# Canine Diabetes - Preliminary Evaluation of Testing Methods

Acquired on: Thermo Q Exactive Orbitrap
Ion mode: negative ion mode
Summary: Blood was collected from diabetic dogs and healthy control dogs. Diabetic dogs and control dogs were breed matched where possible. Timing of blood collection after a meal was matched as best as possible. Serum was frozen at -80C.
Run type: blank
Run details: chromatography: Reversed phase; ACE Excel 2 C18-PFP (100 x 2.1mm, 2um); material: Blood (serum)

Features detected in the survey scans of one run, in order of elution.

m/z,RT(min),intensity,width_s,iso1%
215.0923,8.20,8.9e4,3,11
162.0196,8.23,6.1e4,4,-
92.9745,8.23,4.4e4,12,-
168.1451,8.23,5.9e4,3,-
254.1010,8.23,3.4e4,2,-
232.1169,8.24,2.7e5,2,18
300.1044,8.24,3.4e4,2,-
98.0245,8.24,9.6e4,6,-
145.0870,8.24,9.0e4,15,9
273.0979,8.24,3.3e4,3,-
229.1080,8.25,4.9e4,3,-
164.1023,8.26,1.4e5,3,-
372.9012,8.29,4.8e4,24,-
92.9745,8.29,4.6e4,9,-
255.0872,8.29,4.5e4,2,-
294.8850,8.29,3.7e4,23,-
185.0280,8.31,3.4e4,4,-
257.1030,8.31,3.3e4,2,-
247.1186,8.33,1.7e5,2,14
136.9098,8.34,5.8e4,51,-
104.9537,8.35,2.0e5,121,-
93.0074,8.36,9.2e4,12,-
98.0244,8.36,8.9e4,4,-
182.8964,8.36,3.4e4,52,-
213.9638,8.36,1.6e5,3,8
310.9309,8.36,1.3e5,51,-
92.9276,8.36,6.8e4,4,-
232.1169,8.36,6.6e4,2,17
487.3056,8.36,6.5e4,2,31
316.9473,8.36,4.6e4,51,-
159.0664,8.38,5.9e4,4,6
215.0923,8.41,4.1e4,2,-
185.0818,8.41,4.9e4,3,16
92.9276,8.42,7.0e4,3,-
217.1080,8.42,4.2e4,4,-
88.0036,8.44,1.6e5,30,-
232.9145,8.44,1.1e5,51,-
300.9020,8.44,4.6e4,23,-
365.1371,8.44,3.7e4,4,21
93.0074,8.45,8.9e4,3,-
